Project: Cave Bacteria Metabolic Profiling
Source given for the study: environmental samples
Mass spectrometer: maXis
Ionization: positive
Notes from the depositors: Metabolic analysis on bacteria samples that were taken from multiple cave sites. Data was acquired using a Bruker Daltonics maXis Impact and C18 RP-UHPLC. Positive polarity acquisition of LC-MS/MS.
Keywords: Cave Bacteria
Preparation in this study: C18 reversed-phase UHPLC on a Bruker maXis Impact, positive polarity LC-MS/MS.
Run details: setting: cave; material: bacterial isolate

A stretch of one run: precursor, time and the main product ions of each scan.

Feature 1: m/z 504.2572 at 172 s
84.046 : 26
86.099 : 27
102.058 : 36
110.074 : 31
120.084 : 30
129.106 : 30
130.053 : 32
147.079 : 25
197.133 : 55
201.128 : 31
219.140 : 26
227.108 : 22
233.102 : 22
233.136 : 25
241.088 : 33
244.135 : 100
245.120 : 25
259.097 : 46

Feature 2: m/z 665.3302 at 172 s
86.098 : 6
110.074 : 5
136.079 : 20
201.128 : 14
203.108 : 100
204.110 : 11
207.118 : 7
217.123 : 6
229.124 : 79
230.126 : 8
244.134 : 14
300.162 : 60
301.165 : 12
366.177 : 10
435.233 : 16
436.238 : 7
463.227 : 6
662.342 : 6

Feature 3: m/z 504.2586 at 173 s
84.047 : 30
86.099 : 26
102.058 : 48
104.055 : 22
116.073 : 38
120.084 : 42
129.106 : 17
130.054 : 44
148.065 : 47
188.079 : 28
197.134 : 100
198.138 : 25
201.127 : 27
225.130 : 21
233.101 : 29
241.088 : 64
259.099 : 73
263.146 : 81

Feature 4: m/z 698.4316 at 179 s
171.118 : 9
183.156 : 42
199.114 : 11
211.151 : 54
215.146 : 9
217.126 : 73
218.128 : 8
268.174 : 24
294.190 : 22
300.165 : 6
312.202 : 100
313.205 : 18
318.176 : 41
383.242 : 17
482.313 : 24
483.315 : 8
528.320 : 49
529.322 : 15

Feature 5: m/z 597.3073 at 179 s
84.047 : 6
101.074 : 11
132.108 : 6
181.103 : 7
183.156 : 11
195.083 : 6
197.135 : 4
209.099 : 8
213.094 : 5
217.125 : 5
229.162 : 100
230.165 : 14
241.090 : 15
244.137 : 8
258.116 : 6
314.182 : 6
339.213 : 5
369.152 : 15

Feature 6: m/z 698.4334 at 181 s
143.123 : 9
171.120 : 14
183.156 : 45
199.115 : 10
211.152 : 58
215.147 : 9
217.126 : 80
229.163 : 9
268.175 : 23
294.192 : 25
312.203 : 100
313.205 : 16
318.177 : 43
383.242 : 21
482.313 : 29
483.317 : 13
528.321 : 54
529.323 : 15

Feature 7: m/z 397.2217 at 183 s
86.100 : 8
110.075 : 10
116.075 : 10
127.091 : 7
129.106 : 9
141.072 : 16
143.122 : 26
155.087 : 7
169.067 : 14
171.118 : 7
183.083 : 22
183.156 : 48
209.146 : 7
229.163 : 100
230.165 : 10
238.126 : 7
266.122 : 26
351.215 : 11

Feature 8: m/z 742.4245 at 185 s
155.087 : 13
169.139 : 17
197.135 : 14
284.135 : 71
285.137 : 10
300.166 : 9
355.210 : 12
369.226 : 20
383.206 : 46
384.208 : 9
397.223 : 48
398.224 : 9
468.298 : 25
496.294 : 51
497.296 : 15
595.365 : 17
643.352 : 21
742.425 : 100

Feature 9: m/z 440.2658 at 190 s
84.083 : 25
86.100 : 25
110.076 : 33
120.084 : 27
129.107 : 52
147.081 : 30
169.140 : 25
183.155 : 29
185.170 : 38
201.131 : 24
211.151 : 100
215.148 : 51
217.134 : 29
233.132 : 24
244.139 : 64
244.173 : 41
334.185 : 30
417.225 : 22

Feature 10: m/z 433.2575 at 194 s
110.075 : 4
120.086 : 3
129.105 : 4
141.107 : 4
143.122 : 11
156.081 : 3
166.092 : 5
167.087 : 3
169.102 : 3
171.118 : 2
188.077 : 2
217.140 : 5
221.110 : 2
244.172 : 4
263.147 : 100
264.150 : 15
265.155 : 3
334.186 : 4

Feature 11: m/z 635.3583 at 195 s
183.155 : 4
195.118 : 3
196.066 : 6
199.114 : 4
211.151 : 4
217.127 : 33
218.131 : 5
229.161 : 4
245.135 : 10
259.082 : 4
277.093 : 6
296.169 : 8
314.181 : 100
315.183 : 17
360.203 : 5
391.244 : 5
419.241 : 5
427.266 : 4

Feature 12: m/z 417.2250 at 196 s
84.083 : 5
86.099 : 5
110.074 : 5
116.075 : 8
120.085 : 31
127.091 : 100
128.094 : 9
129.106 : 8
143.122 : 6
155.086 : 85
156.089 : 10
159.096 : 6
172.121 : 6
201.129 : 5
217.142 : 18
263.147 : 6
274.162 : 6
302.159 : 8

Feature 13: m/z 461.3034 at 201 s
98.064 : 7
110.074 : 16
120.085 : 6
126.060 : 6
157.101 : 6
169.141 : 25
178.140 : 8
183.156 : 14
195.120 : 9
197.135 : 16
211.149 : 5
223.163 : 27
229.163 : 27
251.158 : 12
263.148 : 100
264.152 : 20
360.204 : 59
361.207 : 17

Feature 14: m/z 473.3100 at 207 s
86.100 : 29
87.103 : 4
102.058 : 9
118.089 : 4
120.084 : 6
129.106 : 6
170.123 : 4
183.155 : 6
185.170 : 5
197.134 : 12
211.150 : 4
215.145 : 100
216.149 : 11
217.143 : 4
229.162 : 11
231.176 : 24
243.141 : 64
244.143 : 10

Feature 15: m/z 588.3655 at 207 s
110.075 : 17
116.074 : 17
122.075 : 18
169.140 : 18
183.155 : 79
184.157 : 19
197.135 : 17
211.150 : 87
212.108 : 17
215.145 : 18
229.161 : 67
235.162 : 43
237.130 : 14
263.157 : 100
264.161 : 20
326.215 : 27
473.298 : 21
588.360 : 14

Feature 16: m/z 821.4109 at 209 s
195.118 : 5
226.125 : 8
229.161 : 7
244.138 : 5
267.123 : 7
295.119 : 6
323.181 : 13
326.213 : 5
341.190 : 8
392.174 : 10
410.213 : 6
428.227 : 16
429.229 : 6
430.240 : 8
527.298 : 100
528.299 : 33
529.305 : 7
821.411 : 17

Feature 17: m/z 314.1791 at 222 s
103.055 : 4
110.074 : 8
116.070 : 3
120.081 : 32
127.087 : 7
129.103 : 4
137.073 : 3
148.074 : 3
155.083 : 19
156.084 : 3
158.099 : 7
217.134 : 100
218.137 : 12
233.095 : 3
245.128 : 30
246.132 : 4
252.135 : 3
302.150 : 8

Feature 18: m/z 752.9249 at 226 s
215.140 : 100
216.143 : 12
226.119 : 32
229.155 : 36
316.187 : 11
326.208 : 11
340.163 : 50
341.165 : 10
344.182 : 13
425.251 : 11
453.246 : 31
454.250 : 9
530.299 : 9
537.302 : 9
635.350 : 12
638.351 : 20
653.363 : 25
654.366 : 10

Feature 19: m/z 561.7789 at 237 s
110.069 : 5
120.081 : 14
136.075 : 100
137.077 : 10
155.080 : 6
183.149 : 8
217.131 : 53
218.134 : 6
229.153 : 7
230.112 : 19
235.142 : 38
236.148 : 6
245.128 : 14
263.136 : 13
360.191 : 9
430.711 : 9
502.264 : 7
527.291 : 10

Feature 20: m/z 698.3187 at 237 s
120.080 : 12
169.132 : 16
171.073 : 16
183.148 : 31
189.084 : 22
197.127 : 13
211.142 : 26
212.101 : 16
215.137 : 14
217.080 : 53
217.130 : 14
226.119 : 17
229.153 : 100
230.113 : 14
244.128 : 17
331.157 : 21
415.228 : 12
428.209 : 22

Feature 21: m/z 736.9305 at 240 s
116.071 : 11
169.135 : 5
183.149 : 6
197.129 : 6
200.141 : 9
212.105 : 7
213.125 : 100
214.127 : 12
215.141 : 11
217.135 : 13
228.136 : 7
229.156 : 17
245.129 : 8
261.123 : 9
326.206 : 8
360.196 : 6
440.251 : 6
638.352 : 6

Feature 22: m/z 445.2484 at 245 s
120.083 : 13
127.088 : 15
136.078 : 100
137.080 : 18
155.084 : 33
183.151 : 10
217.136 : 51
218.138 : 11
229.157 : 76
230.160 : 10
235.147 : 28
245.131 : 31
246.133 : 7
263.142 : 8
286.179 : 25
302.153 : 7
383.231 : 18
399.205 : 11

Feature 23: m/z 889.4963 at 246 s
155.084 : 4
217.137 : 9
229.159 : 27
230.161 : 4
235.147 : 3
245.133 : 11
263.144 : 8
286.181 : 10
360.198 : 7
383.236 : 100
384.238 : 19
385.241 : 2
399.209 : 5
507.268 : 2
530.305 : 4
627.360 : 35
628.363 : 12
889.497 : 29

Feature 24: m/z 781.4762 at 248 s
169.137 : 34
183.155 : 44
213.127 : 38
214.123 : 26
215.143 : 45
217.133 : 47
229.162 : 100
230.119 : 40
244.133 : 45
245.127 : 35
263.142 : 31
326.212 : 50
331.169 : 28
360.194 : 43
383.236 : 33
384.245 : 29
407.683 : 28
428.222 : 52

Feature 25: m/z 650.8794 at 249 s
133.066 : 9
155.090 : 14
173.136 : 26
183.158 : 22
201.133 : 42
211.154 : 9
213.096 : 20
217.144 : 12
229.165 : 11
230.124 : 100
231.128 : 13
245.139 : 20
252.146 : 10
300.204 : 21
337.238 : 31
365.233 : 21
594.349 : 13
609.364 : 8

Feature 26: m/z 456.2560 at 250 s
91.060 : 5
110.077 : 13
116.076 : 6
119.055 : 7
120.087 : 6
129.108 : 5
136.082 : 100
137.084 : 11
195.085 : 7
217.144 : 5
229.163 : 12
235.155 : 25
236.158 : 8
245.139 : 5
292.139 : 12
405.230 : 13
439.215 : 16
449.236 : 5

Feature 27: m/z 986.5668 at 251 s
217.140 : 9
229.162 : 10
245.137 : 12
263.148 : 9
337.233 : 26
360.205 : 12
365.230 : 59
366.232 : 16
383.241 : 34
399.218 : 10
480.297 : 100
481.300 : 23
609.361 : 12
627.371 : 15
724.427 : 35
725.430 : 16
871.504 : 11
986.567 : 57

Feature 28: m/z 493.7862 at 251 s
110.075 : 13
116.074 : 47
120.085 : 17
127.092 : 15
136.080 : 100
155.088 : 73
183.155 : 65
217.140 : 59
229.161 : 27
235.151 : 21
240.180 : 18
245.137 : 31
252.144 : 17
263.147 : 16
337.234 : 39
338.239 : 16
365.229 : 19
399.216 : 23

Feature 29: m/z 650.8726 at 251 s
155.087 : 69
169.141 : 37
173.135 : 26
183.155 : 79
195.120 : 31
197.136 : 34
211.150 : 58
217.140 : 28
229.163 : 73
230.121 : 100
235.126 : 34
244.137 : 42
245.130 : 30
266.134 : 25
278.160 : 27
326.217 : 28
337.236 : 29
428.227 : 48

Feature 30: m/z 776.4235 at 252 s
169.133 : 7
197.128 : 15
230.113 : 22
245.113 : 100
246.116 : 11
296.196 : 17
298.176 : 6
331.162 : 12
342.181 : 9
355.159 : 9
395.263 : 7
455.263 : 10
583.321 : 26
584.323 : 11
626.347 : 8
707.405 : 8
725.417 : 14
726.419 : 7

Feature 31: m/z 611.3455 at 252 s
120.080 : 11
169.133 : 21
195.112 : 9
197.128 : 34
217.133 : 6
245.113 : 100
246.117 : 11
296.196 : 29
342.180 : 18
355.159 : 8
395.264 : 16
427.270 : 8
455.263 : 17
472.290 : 7
492.316 : 6
555.325 : 8
583.323 : 24
584.323 : 7

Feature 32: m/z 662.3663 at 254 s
120.079 : 8
197.126 : 10
199.106 : 11
229.151 : 9
230.112 : 8
244.127 : 9
245.111 : 100
246.114 : 13
296.195 : 7
298.172 : 18
299.177 : 6
342.179 : 12
397.240 : 24
455.261 : 13
472.284 : 8
496.308 : 15
583.317 : 17
584.322 : 8

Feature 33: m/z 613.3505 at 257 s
110.072 : 30
120.081 : 43
171.150 : 73
197.129 : 42
199.109 : 36
199.145 : 100
201.122 : 41
217.134 : 29
227.103 : 57
229.119 : 32
245.115 : 92
296.196 : 29
342.180 : 44
344.181 : 70
455.266 : 50
472.290 : 25
583.323 : 69
584.325 : 26

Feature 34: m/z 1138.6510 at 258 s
226.117 : 14
230.114 : 19
245.119 : 15
342.184 : 19
455.267 : 22
583.330 : 52
584.332 : 28
653.400 : 19
682.391 : 15
781.460 : 42
782.463 : 14
827.430 : 52
828.430 : 30
895.551 : 16
940.517 : 79
941.520 : 38
942.511 : 21
1138.651 : 100

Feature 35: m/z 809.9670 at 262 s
167.118 : 4
169.134 : 5
195.114 : 4
197.130 : 4
200.141 : 7
215.141 : 5
228.134 : 3
230.116 : 3
263.140 : 53
264.143 : 5
296.197 : 4
360.193 : 100
361.195 : 20
409.246 : 4
537.306 : 3
620.347 : 5
638.353 : 4
639.357 : 4

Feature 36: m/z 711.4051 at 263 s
101.071 : 10
197.130 : 10
199.108 : 40
227.102 : 66
228.107 : 12
229.118 : 20
229.155 : 12
242.147 : 11
247.129 : 13
298.175 : 26
342.181 : 22
344.181 : 100
345.184 : 14
397.243 : 24
455.262 : 20
496.310 : 20
583.321 : 30
584.325 : 12

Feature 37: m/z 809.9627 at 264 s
167.118 : 4
183.147 : 3
197.127 : 5
200.139 : 7
215.140 : 3
229.154 : 5
230.113 : 4
245.116 : 4
263.139 : 40
264.142 : 11
308.197 : 5
326.202 : 3
360.191 : 100
361.193 : 22
362.193 : 4
537.304 : 4
620.335 : 3
638.346 : 6

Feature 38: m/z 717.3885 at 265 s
169.135 : 28
197.130 : 10
217.135 : 9
245.114 : 100
268.202 : 10
292.130 : 13
310.140 : 20
342.181 : 15
381.213 : 25
409.209 : 54
410.210 : 11
455.265 : 14
480.281 : 10
508.277 : 33
509.281 : 11
555.331 : 11
583.325 : 34
584.329 : 17

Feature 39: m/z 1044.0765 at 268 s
148.059 : 4
245.112 : 100
246.114 : 10
342.179 : 7
355.158 : 5
356.143 : 4
373.167 : 6
455.261 : 8
472.288 : 5
555.323 : 4
583.318 : 25
584.321 : 10
638.344 : 4
827.422 : 31
828.424 : 14
865.467 : 4
1032.601 : 7
1033.602 : 4

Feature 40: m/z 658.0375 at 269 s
120.080 : 30
181.097 : 13
183.148 : 12
195.111 : 17
199.107 : 21
211.141 : 24
217.130 : 17
229.118 : 12
229.153 : 19
244.127 : 20
245.111 : 100
246.118 : 12
341.179 : 15
342.177 : 29
455.259 : 18
537.299 : 14
583.316 : 25
584.321 : 15

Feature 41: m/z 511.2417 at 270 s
84.042 : 2
86.095 : 3
110.068 : 4
116.070 : 2
120.080 : 2
130.062 : 17
131.069 : 3
158.055 : 2
227.112 : 100
228.115 : 16
229.118 : 2
229.149 : 13
230.147 : 2
255.106 : 80
256.109 : 18
257.111 : 2
283.101 : 25
284.103 : 4

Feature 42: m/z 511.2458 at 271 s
110.069 : 13
116.069 : 7
120.077 : 7
130.064 : 15
158.057 : 5
167.081 : 5
183.144 : 5
186.113 : 4
226.116 : 5
227.114 : 100
228.115 : 15
229.119 : 5
229.150 : 15
235.115 : 7
255.108 : 76
256.111 : 10
283.103 : 21
284.106 : 5

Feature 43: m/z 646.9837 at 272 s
110.069 : 27
120.080 : 54
129.099 : 22
195.110 : 27
212.136 : 26
216.092 : 27
226.116 : 28
229.150 : 34
235.113 : 30
266.121 : 30
278.145 : 29
296.154 : 25
323.165 : 25
331.155 : 39
363.171 : 38
395.220 : 25
428.205 : 100
558.274 : 22

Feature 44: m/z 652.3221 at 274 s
102.053 : 11
110.069 : 16
120.080 : 19
130.051 : 13
147.077 : 17
195.113 : 11
211.144 : 12
226.116 : 11
227.100 : 11
229.152 : 10
235.116 : 15
244.126 : 100
245.127 : 10
266.122 : 14
309.176 : 24
331.159 : 20
363.177 : 20
428.208 : 29

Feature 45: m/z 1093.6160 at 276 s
199.106 : 9
227.102 : 28
229.117 : 6
247.128 : 5
342.180 : 10
344.180 : 100
345.183 : 19
454.228 : 8
455.262 : 7
472.237 : 10
472.289 : 5
583.321 : 25
584.325 : 8
865.472 : 6
926.494 : 36
927.497 : 18
928.500 : 6
1032.602 : 7

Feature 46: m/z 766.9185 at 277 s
169.134 : 41
227.101 : 46
229.118 : 19
245.123 : 21
310.138 : 32
342.179 : 23
344.179 : 70
345.183 : 21
381.212 : 62
409.205 : 100
410.212 : 21
455.266 : 22
472.290 : 19
508.274 : 68
509.281 : 21
583.320 : 43
584.325 : 30
607.339 : 23

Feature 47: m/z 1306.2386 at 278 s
227.103 : 33
340.161 : 16
344.183 : 100
345.186 : 35
453.244 : 17
454.242 : 11
472.242 : 13
583.324 : 36
584.326 : 14
635.359 : 14
636.350 : 12
638.348 : 11
653.363 : 55
654.365 : 12
926.503 : 71
927.503 : 39
928.502 : 12
1032.622 : 17

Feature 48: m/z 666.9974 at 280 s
86.096 : 17
110.073 : 19
120.080 : 39
126.053 : 18
195.115 : 22
211.150 : 16
213.088 : 15
217.132 : 17
244.132 : 85
245.131 : 14
269.105 : 18
278.150 : 26
285.103 : 19
296.162 : 33
341.183 : 100
342.185 : 27
395.233 : 26
632.828 : 16

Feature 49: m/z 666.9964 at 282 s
120.082 : 25
183.149 : 15
199.108 : 15
227.101 : 18
229.158 : 15
235.117 : 17
244.129 : 96
245.128 : 18
278.151 : 22
341.182 : 100
342.183 : 32
363.181 : 16
388.170 : 22
395.233 : 21
413.161 : 27
455.214 : 19
493.235 : 19
542.263 : 15

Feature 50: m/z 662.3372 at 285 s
110.072 : 16
120.082 : 37
147.079 : 35
155.087 : 13
217.132 : 14
227.104 : 19
244.129 : 88
245.131 : 19
269.106 : 20
278.150 : 23
341.183 : 100
342.185 : 17
377.219 : 14
395.234 : 33
397.166 : 29
485.239 : 14
485.745 : 13
623.814 : 17

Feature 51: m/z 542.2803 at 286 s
110.070 : 41
116.072 : 100
127.052 : 39
136.075 : 98
155.080 : 81
183.151 : 57
184.154 : 45
213.088 : 80
217.133 : 100
229.155 : 84
233.141 : 46
245.127 : 49
252.139 : 37
261.133 : 68
312.151 : 47
447.224 : 39
466.231 : 40
475.220 : 48

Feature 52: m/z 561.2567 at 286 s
110.073 : 48
129.102 : 100
136.074 : 30
183.148 : 32
186.129 : 29
235.139 : 40
244.127 : 48
381.190 : 30
441.216 : 89
441.723 : 67
475.723 : 68
498.723 : 29
522.166 : 30
525.262 : 50
525.766 : 45
526.269 : 33
526.755 : 32
561.254 : 85

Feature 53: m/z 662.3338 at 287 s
110.071 : 20
120.081 : 18
147.077 : 29
227.103 : 12
229.155 : 12
235.122 : 18
244.129 : 100
245.131 : 17
266.124 : 16
269.109 : 26
278.150 : 23
296.160 : 28
341.182 : 87
342.185 : 27
363.177 : 14
380.168 : 11
395.223 : 13
624.810 : 14

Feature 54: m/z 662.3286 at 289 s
101.068 : 11
110.071 : 12
120.081 : 12
147.076 : 14
183.149 : 13
195.113 : 10
235.120 : 16
244.128 : 100
245.128 : 13
269.107 : 14
278.150 : 21
296.162 : 29
341.182 : 58
342.181 : 15
363.177 : 13
380.169 : 12
397.161 : 21
526.269 : 17

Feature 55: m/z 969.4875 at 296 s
95.049 : 18
109.103 : 19
226.116 : 40
244.088 : 17
244.131 : 23
296.156 : 18
428.213 : 100
429.219 : 31
502.330 : 19
531.276 : 20
610.286 : 17
616.336 : 18
628.305 : 22
664.182 : 18
717.362 : 18
756.372 : 19
875.016 : 18
967.551 : 17

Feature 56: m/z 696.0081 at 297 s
120.080 : 41
195.115 : 28
217.081 : 20
226.119 : 27
235.118 : 19
245.129 : 21
252.140 : 20
278.149 : 45
296.160 : 23
314.133 : 21
323.173 : 22
331.162 : 44
377.222 : 24
388.167 : 32
395.228 : 24
428.212 : 100
493.235 : 26
526.269 : 19

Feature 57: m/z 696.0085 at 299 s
120.081 : 34
166.064 : 24
195.115 : 29
212.141 : 49
217.084 : 37
226.119 : 68
235.118 : 27
278.150 : 39
331.160 : 58
388.170 : 37
395.234 : 33
413.162 : 27
428.214 : 100
429.218 : 30
485.250 : 24
493.236 : 27
494.236 : 26
526.267 : 33

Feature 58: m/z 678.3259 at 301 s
183.150 : 75
183.179 : 14
211.143 : 57
212.145 : 16
226.115 : 12
229.154 : 15
244.129 : 14
252.142 : 16
258.051 : 19
313.152 : 24
325.129 : 100
326.131 : 26
326.208 : 17
327.138 : 12
353.123 : 43
419.717 : 16
428.216 : 13
450.181 : 24

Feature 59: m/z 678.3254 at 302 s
104.057 : 26
110.072 : 30
159.112 : 35
183.151 : 91
211.145 : 69
229.153 : 52
244.124 : 71
245.111 : 27
266.129 : 40
314.657 : 46
325.130 : 100
326.209 : 29
335.183 : 29
353.122 : 26
353.171 : 25
468.740 : 25
526.274 : 24
558.293 : 28

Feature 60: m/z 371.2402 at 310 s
86.098 : 8
101.953 : 11
110.070 : 21
149.104 : 8
155.073 : 9
177.110 : 10
182.086 : 8
185.073 : 9
186.127 : 11
206.054 : 14
239.045 : 8
266.127 : 14
269.039 : 12
273.134 : 12
329.195 : 20
330.196 : 11
337.148 : 11
371.241 : 100

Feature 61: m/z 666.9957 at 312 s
110.075 : 21
130.052 : 23
147.077 : 26
183.153 : 22
244.129 : 100
245.133 : 26
285.101 : 19
310.119 : 21
341.184 : 65
342.180 : 21
380.174 : 19
388.169 : 20
389.173 : 20
395.250 : 29
397.163 : 18
411.141 : 19
413.163 : 42
526.265 : 28

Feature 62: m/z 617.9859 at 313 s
110.071 : 15
120.079 : 40
126.055 : 16
147.077 : 26
199.114 : 15
244.131 : 90
249.091 : 19
252.137 : 13
259.133 : 16
266.124 : 36
278.150 : 28
296.160 : 28
341.182 : 100
363.178 : 20
367.240 : 14
419.721 : 20
567.296 : 14
573.314 : 15

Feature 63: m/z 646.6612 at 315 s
110.072 : 24
120.081 : 46
195.113 : 22
212.139 : 26
226.117 : 31
235.120 : 25
249.097 : 19
266.125 : 41
278.150 : 28
296.162 : 36
315.150 : 21
323.168 : 33
331.161 : 54
363.178 : 33
377.217 : 19
428.213 : 100
558.296 : 19
628.301 : 21

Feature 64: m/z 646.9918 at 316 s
110.072 : 36
120.081 : 76
195.112 : 37
217.081 : 34
226.117 : 58
235.117 : 41
259.130 : 35
266.124 : 53
278.146 : 31
296.160 : 36
314.132 : 41
323.168 : 35
331.159 : 45
363.177 : 61
419.715 : 28
428.210 : 100
429.214 : 33
628.293 : 33

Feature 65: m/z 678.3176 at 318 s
110.071 : 10
116.070 : 15
183.148 : 70
184.149 : 12
211.142 : 58
212.142 : 13
226.117 : 9
229.153 : 9
240.038 : 15
258.049 : 37
259.055 : 6
325.126 : 100
326.130 : 13
326.205 : 16
353.120 : 62
354.122 : 14
450.172 : 10
451.172 : 6

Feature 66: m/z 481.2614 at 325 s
84.082 : 8
120.084 : 7
129.104 : 11
156.074 : 7
172.101 : 11
181.094 : 9
205.097 : 7
241.150 : 8
242.084 : 7
273.178 : 8
280.137 : 11
300.142 : 8
311.183 : 8
357.847 : 8
381.156 : 8
381.412 : 7
463.207 : 8
481.260 : 100

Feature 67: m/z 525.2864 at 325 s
86.097 : 15
98.029 : 10
101.071 : 17
110.072 : 31
123.082 : 10
129.071 : 16
129.104 : 13
177.991 : 10
186.072 : 10
194.090 : 18
205.046 : 10
236.093 : 16
238.116 : 12
281.262 : 13
346.154 : 11
419.717 : 14
475.220 : 12
525.288 : 100

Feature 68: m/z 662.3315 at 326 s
110.071 : 25
120.083 : 28
129.101 : 14
136.077 : 15
147.075 : 23
181.103 : 19
244.129 : 58
252.145 : 16
269.106 : 19
278.148 : 26
341.180 : 100
342.182 : 18
349.228 : 18
363.173 : 19
377.218 : 15
485.739 : 18
526.259 : 15
624.318 : 17

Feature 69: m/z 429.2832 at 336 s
97.991 : 10
103.057 : 11
107.988 : 10
120.084 : 10
133.065 : 16
151.075 : 12
155.090 : 11
212.087 : 15
217.115 : 10
231.773 : 10
252.095 : 17
261.157 : 10
284.144 : 10
341.012 : 10
350.143 : 10
387.237 : 18
420.142 : 11
429.281 : 100

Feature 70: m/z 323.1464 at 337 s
98.066 : 8
110.071 : 11
121.088 : 9
132.086 : 8
136.088 : 9
147.112 : 8
170.061 : 8
211.090 : 9
215.100 : 12
219.083 : 9
233.100 : 8
251.122 : 18
271.097 : 15
277.204 : 8
289.115 : 8
305.164 : 13
321.079 : 8
323.146 : 100

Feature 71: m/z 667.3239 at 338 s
132.096 : 12
155.095 : 13
185.073 : 12
229.157 : 17
235.123 : 13
244.129 : 29
264.112 : 80
278.146 : 15
292.108 : 100
293.109 : 16
319.194 : 11
341.188 : 19
363.178 : 25
388.660 : 13
474.212 : 12
534.758 : 15
567.164 : 11
645.351 : 12

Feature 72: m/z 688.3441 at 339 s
110.070 : 27
120.080 : 29
172.094 : 26
183.148 : 52
184.153 : 25
211.146 : 67
212.145 : 34
229.155 : 28
241.108 : 23
323.167 : 26
335.149 : 63
363.146 : 58
428.212 : 100
460.192 : 36
471.251 : 26
485.238 : 23
500.239 : 24
624.319 : 22

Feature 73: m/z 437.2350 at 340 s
110.070 : 9
110.087 : 7
123.005 : 8
128.833 : 8
129.103 : 10
156.085 : 8
167.080 : 18
168.112 : 8
189.168 : 11
211.145 : 9
233.070 : 7
277.155 : 7
313.199 : 8
315.148 : 8
336.184 : 8
399.118 : 8
417.002 : 7
437.235 : 100

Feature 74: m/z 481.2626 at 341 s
86.086 : 11
94.884 : 10
110.072 : 10
120.081 : 17
151.042 : 10
166.086 : 13
172.099 : 15
183.112 : 10
233.079 : 11
251.157 : 12
254.100 : 21
263.091 : 13
339.146 : 11
389.287 : 10
407.260 : 11
435.205 : 19
468.248 : 10
481.261 : 100
